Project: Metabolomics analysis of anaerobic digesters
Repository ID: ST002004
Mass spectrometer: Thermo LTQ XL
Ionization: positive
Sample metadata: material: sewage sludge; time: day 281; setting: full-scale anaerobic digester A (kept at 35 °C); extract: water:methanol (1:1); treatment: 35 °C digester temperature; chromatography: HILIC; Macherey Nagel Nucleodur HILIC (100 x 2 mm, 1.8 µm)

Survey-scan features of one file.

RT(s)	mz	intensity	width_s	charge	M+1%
765	207.159	8.0e3	13	-	-
766	274.274	9.0e3	17	-	-
766	193.143	7.1e3	11	-	-
766	288.202	1.3e4	15	-	-
766	217.104	1.3e4	51	-	-
766	261.087	1.2e4	10	-	-
767	165.109	1.4e5	9	1	7
767	288.117	2.4e4	20	-	-
767	80.947	1.4e4	18	-	-
767	459.634	1.2e4	5	-	-
767	362.025	1.1e4	18	-	-
768	458.635	2.0e4	34	-	-
768	384.081	1.6e4	28	-	-
769	136.940	2.9e5	51	-	-
769	286.106	3.8e4	17	-	-
769	284.972	9.3e3	6	-	-
770	164.104	2.2e4	20	-	-
770	286.129	1.2e4	28	-	-
771	178.125	6.3e4	37	-	-
771	289.113	1.8e4	42	-	-
771	59.062	9.2e3	10	-	-
772	192.141	1.0e5	34	-	-
772	391.284	1.0e4	40	-	-
773	326.068	5.7e4	23	-	-
773	82.026	1.6e4	8	-	-
773	464.306	1.3e4	28	-	-
773	269.096	9.8e3	7	-	-
773	234.917	8.2e3	24	-	-
774	164.106	5.9e4	18	-	-
774	286.108	4.3e4	6	-	-
774	364.091	4.1e4	98	-	-
774	96.922	3.5e4	4	-	-
774	146.094	1.4e4	8	-	-
774	451.647	9.7e3	11	-	-
774	354.941	1.0e4	7	-	-
774	508.331	9.3e3	22	-	-
775	163.132	8.9e3	17	-	-
776	242.087	1.5e4	15	-	-
776	459.635	1.1e4	5	-	-
777	104.992	3.6e5	14	-	-
777	274.274	9.0e3	7	-	-
778	166.114	1.5e4	16	-	-
778	207.159	1.3e4	6	-	-
778	455.347	9.8e3	28	-	-
780	362.025	8.2e3	11	-	-
781	81.987	6.8e4	53	-	-
781	288.117	2.0e4	11	-	-
782	74.096	1.4e5	45	-	-
782	419.276	4.4e4	83	-	-
782	463.302	3.9e4	60	-	-
782	112.895	3.1e4	17	-	-
782	118.086	2.6e4	8	-	-
782	370.295	1.6e4	20	-	-
782	311.095	1.5e4	44	-	-
782	308.101	1.5e4	12	-	-
782	286.130	1.4e4	5	-	-
782	269.100	1.2e4	16	-	-
782	158.985	1.1e4	13	-	-
782	194.612	1.1e4	15	-	-
782	240.015	8.9e3	9	-	-
782	390.099	8.1e3	6	-	-
782	150.094	1.6e4	18	-	-
782	551.353	1.0e4	33	-	-
784	199.180	8.3e3	5	-	-
786	288.117	2.2e4	17	-	-
786	164.118	1.8e4	5	-	-
786	164.079	1.3e4	17	-	-
786	594.205	8.0e3	5	-	-
786	193.142	7.6e3	16	-	-
787	164.106	6.2e4	26	-	-
787	309.098	4.5e4	17	-	-
787	164.114	4.1e4	6	-	-
787	286.254	7.8e3	4	-	-
788	420.280	1.3e4	27	-	-
788	398.002	9.9e3	28	-	-
788	207.159	8.8e3	15	-	-
788	610.179	8.6e3	10	-	-
789	77.071	1.7e4	12	-	-
789	114.091	1.6e4	24	-	-
789	131.162	7.3e3	9	-	-
790	345.170	1.2e4	13	-	-
790	324.061	1.0e4	9	-	-
791	286.122	3.6e4	26	-	-
791	286.108	3.4e4	27	-	-
791	268.097	3.1e4	22	-	-
791	82.026	1.4e4	4	-	-
791	480.279	1.3e4	32	-	-
791	286.128	1.2e4	12	-	-
791	165.109	1.9e5	19	-	-
791	325.072	5.9e4	23	-	-
791	164.140	1.3e4	34	-	-
792	158.985	1.5e4	15	-	-
792	284.084	1.2e4	32	-	-
792	117.113	9.1e3	10	-	-
792	83.060	8.0e3	30	-	-
792	286.044	7.7e3	12	-	-
793	186.995	1.4e4	13	-	-
794	120.966	3.4e5	18	-	-
794	123.091	3.3e5	9	-	-
794	118.086	3.6e4	37	-	-
794	98.975	7.3e3	5	-	-
795	105.042	3.5e4	36	-	-
795	96.922	2.3e4	14	-	-
795	274.274	1.1e4	20	-	-
795	261.130	1.1e4	30	-	-
795	375.250	9.1e3	4	-	-
795	155.154	7.5e3	9	-	-
796	88.075	1.1e5	358	-	-
796	326.067	6.0e4	25	-	-
796	269.099	7.6e3	7	-	-
796	255.989	7.2e3	13	-	-
797	286.102	1.3e4	20	-	-
797	455.347	1.3e4	39	-	-
797	267.172	9.0e3	5	-	-
797	144.981	9.0e3	12	-	-
799	164.079	1.3e4	22	-	-
799	146.094	1.2e4	14	-	-
799	193.142	7.5e3	15	-	-
799	98.000	7.4e3	13	-	-
800	164.107	7.0e4	14	-	-
802	80.993	1.7e4	28	-	-
802	82.026	1.2e4	14	-	-
802	194.611	9.3e3	7	-	-
803	192.141	1.1e5	16	-	-
803	402.047	1.3e4	60	-	-
803	82.970	8.3e3	13	-	-
804	112.895	2.9e4	17	-	-
804	163.132	9.5e3	17	-	-
805	286.121	2.9e4	13	-	-
805	61.047	1.3e4	10	-	-
805	306.263	1.0e4	14	-	-
806	123.091	4.0e5	18	-	-
806	101.071	5.2e4	58	-	-
806	202.027	8.0e3	12	-	-
807	165.109	2.8e5	25	-	-
807	305.156	7.7e3	4	-	-
808	288.117	2.2e4	13	-	-
809	77.071	1.9e4	25	-	-
810	164.113	5.7e4	9	-	-
811	74.096	1.6e5	35	-	-
811	158.996	1.4e5	16	-	-
811	131.117	1.1e5	12	-	-
811	192.141	1.0e5	29	1	7
811	325.073	4.2e4	5	-	-
811	523.302	3.0e4	18	-	-
811	309.098	2.7e4	14	-	-
812	219.017	2.4e5	15	-	-
812	391.284	1.3e4	22	-	-
812	124.086	1.1e4	20	-	-
812	206.059	1.0e4	7	-	-
812	130.058	9.5e3	8	-	-
813	98.975	2.2e4	6	-	-
813	257.977	9.8e3	10	-	-
813	546.398	9.6e3	8	-	-
813	286.127	8.9e3	9	-	-
813	194.611	7.1e3	8	-	-
814	218.033	3.9e5	4	-	-
814	277.477	8.1e3	4	-	-
815	81.520	1.5e4	6	-	-
815	324.061	1.3e4	16	-	-
815	164.126	1.1e4	13	-	-
815	117.113	1.0e4	35	-	-
815	384.082	4.4e4	35	-	-
815	164.099	1.6e4	24	-	-
815	261.047	1.1e4	4	-	-
816	180.978	2.4e5	43	-	-
816	338.967	8.0e4	38	-	-
816	222.005	6.3e4	70	1	12
816	98.975	3.2e4	10	-	-
816	307.488	1.4e4	13	-	-
816	59.062	9.5e3	6	-	-
817	158.012	2.3e5	15	-	-
817	240.999	8.9e4	46	-	-
817	278.955	5.0e4	71	-	-
817	242.087	1.8e4	33	-	-
817	146.099	1.2e4	28	-	-
817	232.929	8.4e3	6	-	-
817	102.033	7.2e3	10	-	-
818	237.978	2.7e4	32	-	-
818	317.988	1.5e4	15	-	-
818	458.349	1.3e4	5	-	-
818	356.472	1.2e4	14	-	-
818	191.022	1.2e4	5	-	-
818	301.984	9.8e3	18	-	-
819	158.986	2.4e4	27	-	-
819	202.019	1.7e4	28	-	-
819	82.026	1.1e4	5	-	-
819	168.122	7.5e3	7	-	-
820	496.955	1.6e4	11	-	-
820	200.013	1.4e4	16	-	-
820	282.013	1.1e4	9	-	-
820	274.274	8.1e3	9	-	-
820	131.162	7.2e3	9	-	-
821	151.096	1.3e4	53	-	-
821	436.943	1.2e4	12	-	-
821	257.967	1.1e4	12	-	-
821	222.152	7.8e3	4	-	-
822	306.263	1.0e4	8	-	-
822	60.057	1.0e4	16	-	-
822	158.984	1.7e4	19	-	-
822	223.010	9.8e3	7	-	-
823	268.103	1.4e4	32	-	-
823	260.197	1.3e4	17	-	-
823	309.096	1.2e4	9	-	-
823	139.989	1.2e4	33	-	-
824	158.996	4.2e5	6	-	-
824	325.073	3.9e4	13	-	-
824	213.934	1.2e4	17	-	-
824	98.000	8.1e3	8	-	-
824	480.280	7.5e3	7	-	-
825	165.109	2.9e5	20	-	-
825	105.042	2.0e4	11	-	-
825	256.949	1.9e4	15	-	-
825	167.110	1.4e4	12	-	-
825	166.116	9.2e3	35	-	-
825	452.916	9.1e3	14	-	-
827	200.018	2.4e4	21	-	-
827	305.087	8.1e3	7	-	-
828	158.996	3.7e5	10	-	-
829	123.091	3.3e5	15	-	-
829	101.071	4.1e4	12	-	-
829	77.071	2.3e4	19	-	-
829	165.115	1.2e4	28	-	-
830	183.047	4.0e4	27	-	-
830	105.042	2.9e4	10	-	-
830	255.990	1.2e4	5	-	-
830	208.557	9.7e3	7	-	-
830	243.287	9.4e3	38	-	-
830	200.105	9.2e3	6	-	-
830	180.987	7.3e3	12	-	-
831	200.042	1.8e4	26	-	-
831	166.112	1.6e4	39	-	-
831	330.897	9.0e3	20	-	-
832	325.073	3.2e4	33	-	-
832	139.991	1.6e4	22	-	-
832	262.042	1.5e4	8	-	-
832	98.965	1.1e4	12	-	-
832	159.015	1.0e4	6	-	-
832	420.280	1.0e4	11	-	-
832	59.054	7.5e3	9	-	-
833	286.108	2.2e4	28	-	-
833	194.609	9.9e3	35	-	-
833	320.978	9.5e3	6	-	-
833	114.892	8.5e3	9	-	-
834	164.140	1.8e4	5	-	-
834	391.284	1.2e4	21	-	-
834	177.007	1.2e4	50	-	-
835	200.027	3.5e4	28	-	-
835	59.061	2.1e4	6	-	-
835	286.120	1.6e4	19	-	-
835	96.922	1.3e4	9	-	-
835	480.281	1.1e4	11	-	-
836	164.079	1.8e4	29	-	-
836	168.123	1.1e4	5	-	-
836	303.067	1.0e4	6	-	-
836	199.982	1.0e4	9	-	-
836	411.322	9.0e3	14	-	-
837	98.975	4.0e4	12	-	-
837	325.069	2.0e4	9	-	-
837	164.121	1.2e4	20	-	-
837	256.946	1.1e4	22	-	-
838	123.091	3.8e5	5	-	-
838	200.063	8.5e3	8	-	-
838	165.109	3.4e5	4	-	-
838	277.477	1.5e4	35	-	-
838	164.097	9.8e3	6	-	-
838	164.123	8.6e3	12	-	-
839	155.154	9.7e3	20	-	-
840	112.895	1.9e4	29	-	-
841	98.975	2.9e4	5	-	-
841	288.117	1.5e4	15	-	-
841	464.305	8.3e3	11	-	-
841	162.989	7.2e3	9	-	-
842	123.091	3.7e5	4	-	-
842	256.948	1.0e4	14	-	-
842	261.130	8.6e3	24	-	-
842	406.202	8.0e3	9	-	-
842	512.930	7.3e3	7	-	-
843	372.347	1.1e4	7	-	-
844	195.122	7.2e3	12	-	-
845	102.033	9.4e3	10	-	-
845	218.943	8.7e3	4	-	-
846	165.109	3.3e5	28	-	-
846	104.992	2.7e4	20	-	-
846	256.952	1.8e4	13	-	-
846	159.999	1.5e4	27	-	-
846	232.928	8.0e3	6	-	-
846	123.091	4.1e5	8	-	-
846	104.107	1.4e4	11	-	-
847	146.093	2.5e4	6	-	-
847	286.108	1.6e4	7	-	-
847	164.098	1.4e4	25	-	-
847	196.954	1.2e4	8	-	-
848	98.975	2.9e4	6	-	-
848	199.001	2.0e4	45	-	-
848	164.140	1.0e4	13	-	-
849	200.019	4.1e4	4	-	-
849	356.472	1.9e4	8	-	-
849	268.095	1.9e4	8	-	-
849	303.068	1.1e4	11	-	-
849	157.997	9.9e3	6	-	-
849	496.955	8.3e3	16	-	-
849	82.970	7.4e3	12	-	-
850	326.067	2.0e4	17	-	-
850	207.158	1.0e4	15	-	-
850	124.086	9.9e3	26	-	-
850	192.052	9.7e3	11	-	-
851	164.095	9.3e3	5	-	-
851	109.076	8.9e3	8	-	-
852	193.143	1.2e4	12	-	-
854	164.120	1.2e4	12	-	-
854	305.087	1.1e4	9	-	-
854	96.921	7.9e3	8	-	-
854	218.943	7.6e3	5	-	-
854	301.984	1.4e4	20	-	-
854	243.287	1.3e4	41	-	-
854	200.996	1.2e4	13	-	-
854	77.004	7.6e3	9	-	-
854	158.001	7.5e3	10	-	-
855	98.975	3.6e4	7	-	-
855	261.047	1.0e4	14	-	-
856	326.068	1.3e4	12	-	-
856	546.399	1.1e4	25	-	-
856	203.057	9.3e3	14	-	-
857	164.115	2.9e4	13	-	-
857	322.989	1.9e4	7	-	-
857	165.000	1.4e4	10	-	-
858	183.061	1.6e5	15	-	-
858	301.008	5.4e4	22	-	-
858	142.034	3.3e4	11	-	-
858	185.046	3.1e4	14	-	-
858	300.024	2.2e4	10	-	-
858	81.520	2.0e4	7	-	-
858	105.042	2.0e4	32	-	-
858	203.040	1.6e4	19	-	-
859	165.050	1.5e5	12	1	9
859	202.055	7.3e4	16	-	-
859	171.149	5.8e4	202	-	-
859	268.097	3.9e4	4	-	-
859	146.093	3.1e4	8	-	-
859	185.058	2.7e4	13	-	-
859	124.024	2.6e4	17	-	-
859	166.114	1.7e4	64	-	-
859	240.987	1.7e4	19	-	-
859	102.033	1.6e4	4	-	-
859	398.976	1.6e4	24	-	-
859	180.974	1.5e4	10	-	-
859	303.005	1.4e4	7	-	-
859	266.036	1.3e4	5	-	-
859	98.000	1.0e4	11	-	-
859	131.162	8.8e3	7	-	-
859	82.970	8.8e3	13	-	-
859	262.042	8.5e3	10	-	-
859	130.058	8.5e3	12	-	-
859	206.027	8.5e3	9	-	-
860	201.072	3.5e4	18	-	-
860	98.975	3.1e4	11	-	-
860	200.013	1.8e4	32	-	-
860	197.960	7.9e3	8	-	-
861	158.996	4.1e5	8	-	-
861	282.013	8.2e4	13	1	12
861	165.107	2.1e4	7	-	-
861	184.062	1.9e4	12	-	-
861	322.990	1.9e4	8	-	-
861	240.986	1.1e4	11	-	-
861	286.122	1.0e4	13	-	-
861	420.280	1.0e4	23	-	-
861	192.052	9.3e3	7	-	-
861	225.022	7.4e3	7	-	-
862	200.018	3.4e4	20	-	-
862	200.042	1.4e4	7	-	-
862	146.980	1.3e4	39	-	-
862	60.045	1.1e4	12	-	-
862	194.607	9.3e3	17	-	-
862	524.305	7.8e3	17	-	-
862	104.992	2.5e4	14	-	-
862	77.071	2.1e4	24	-	-
862	164.171	1.9e4	153	-	-
862	256.949	1.7e4	14	-	-
862	165.115	1.4e4	15	-	-
862	66.149	1.2e4	162	-	-
862	100.112	8.4e3	11	-	-
863	225.072	1.1e4	17	-	-
863	201.020	9.9e3	20	-	-
863	257.977	8.6e3	7	-	-
864	146.099	1.6e4	28	-	-
864	256.939	1.6e4	33	-	-
864	79.991	1.1e4	20	-	-
864	204.995	8.8e3	6	-	-
864	199.180	7.6e3	9	-	-
865	288.117	1.4e4	23	-	-
866	159.999	1.4e4	23	-	-
866	117.113	1.2e4	28	-	-
866	217.104	1.1e4	6	-	-
866	83.060	1.1e4	14	-	-
866	61.047	1.0e4	44	-	-
866	267.171	8.3e3	10	-	-
867	219.021	1.0e4	8	-	-
868	325.073	1.6e4	8	-	-
868	175.118	1.5e4	15	-	-
